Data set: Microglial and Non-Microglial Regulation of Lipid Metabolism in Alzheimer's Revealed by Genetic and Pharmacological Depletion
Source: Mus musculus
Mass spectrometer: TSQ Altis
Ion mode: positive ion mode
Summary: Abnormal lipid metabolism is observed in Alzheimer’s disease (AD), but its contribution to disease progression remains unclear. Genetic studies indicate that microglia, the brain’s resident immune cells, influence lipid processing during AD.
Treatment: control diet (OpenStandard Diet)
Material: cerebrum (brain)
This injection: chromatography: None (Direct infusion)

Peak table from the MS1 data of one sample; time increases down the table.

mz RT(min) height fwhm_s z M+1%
985.5 0.50 2.0e5 19 1 97
994.6 0.52 1.9e5 22 - -
890.2 0.52 1.9e5 22 - -
866.3 0.52 1.7e5 12 - -
658.8 0.53 1.9e5 8 - -
933.2 0.53 1.9e5 20 - -
891.1 0.53 1.8e5 8 - -
872.1 0.53 1.7e5 13 - -
565.9 0.53 1.6e5 9 - -
950.0 0.55 2.0e5 22 - -
976.6 0.55 1.9e5 12 - -
637.1 0.55 1.8e5 11 - -
964.5 0.55 1.7e5 16 - -
909.1 0.55 1.4e5 8 - -
886.1 0.57 1.4e5 6 - -
979.2 0.57 1.1e5 8 - -
975.0 0.60 1.9e5 25 - -
959.7 0.60 1.7e5 13 - -
982.1 0.60 1.6e5 10 - -
926.8 0.62 2.0e5 26 - -
929.2 0.65 1.7e5 9 - -
978.3 0.65 1.6e5 25 - -
977.0 0.67 1.7e5 13 - -
875.0 0.67 1.5e5 10 - -
542.6 0.68 1.8e5 13 - -
925.0 0.68 1.7e5 18 - -
538.9 0.70 1.9e5 9 - -
966.3 0.70 1.9e5 266 - -
554.1 0.70 1.8e5 13 - -
901.1 0.70 1.3e5 7 - -
952.8 0.72 1.9e5 26 - -
918.2 0.72 1.7e5 13 - -
639.2 0.73 2.0e5 10 - -
926.1 0.73 2.0e5 25 - -
976.1 0.73 1.9e5 37 - -
924.0 0.73 1.7e5 10 - -
919.2 0.73 1.6e5 7 - -
988.2 0.73 1.6e5 14 - -
881.1 0.75 1.5e5 7 - -
907.0 0.77 1.9e5 261 - -
965.4 0.77 1.7e5 13 - -
902.1 0.78 1.8e5 8 - -
973.3 0.80 2.0e5 9 - -
825.0 0.80 2.0e5 25 - -
957.6 0.82 1.9e5 30 - -
989.9 0.82 1.8e5 37 - -
891.3 0.83 1.8e5 14 - -
714.2 0.85 2.0e5 260 - -
975.6 0.85 2.0e5 39 1 92
868.2 0.85 1.9e5 14 - -
922.1 0.85 1.5e5 4 - -
522.7 0.85 1.5e5 11 - -
922.7 0.87 2.0e5 325 - -
982.1 0.87 1.9e5 9 - -
522.3 0.87 1.7e5 11 - -
542.2 0.87 1.5e5 9 - -
950.8 0.89 1.9e5 286 - -
934.0 0.89 1.9e5 11 - -
868.9 0.89 1.7e5 258 - -
944.2 0.89 1.5e5 7 - -
966.7 0.90 1.9e5 261 - -
964.0 0.90 1.8e5 16 - -
989.5 0.92 2.0e5 253 - -
685.9 0.92 1.8e5 7 - -
534.7 0.94 1.7e5 15 - -
952.2 0.94 1.6e5 251 - -
937.4 0.95 1.8e5 252 - -
926.3 0.97 1.9e5 260 - -
962.1 0.97 1.9e5 264 - -
877.2 0.97 1.9e5 258 - -
974.6 0.97 1.8e5 261 - -
965.3 0.99 1.8e5 254 - -
650.2 0.99 1.1e5 250 - -
622.1 1.00 1.3e5 248 - -
907.5 5.02 2.0e5 259 - -
992.4 5.02 1.9e5 260 - -
932.9 5.02 1.9e5 266 - -
920.1 5.02 1.7e5 253 - -
863.0 5.04 1.5e5 252 - -
961.3 5.05 1.8e5 295 - -
979.1 5.05 1.7e5 248 - -
677.9 5.06 1.8e5 13 - -
988.7 5.06 1.8e5 247 - -
924.9 5.08 1.9e5 274 - -
975.7 5.08 1.6e5 248 - -
909.2 5.08 1.6e5 249 - -
864.1 5.09 1.8e5 251 - -
921.5 5.09 1.7e5 9 - -
908.1 5.09 1.3e5 251 - -
654.8 5.10 2.0e5 10 - -
928.2 5.12 1.9e5 258 - -
869.4 5.12 1.8e5 9 - -
904.1 5.12 1.8e5 10 - -
658.2 5.13 2.0e5 6 - -
703.1 5.13 1.8e5 5 - -
875.4 5.14 2.0e5 5 - -
606.7 5.14 1.6e5 9 - -
620.0 5.14 1.3e5 7 - -
686.0 5.17 2.0e5 27 - -
975.2 5.17 1.8e5 6 - -
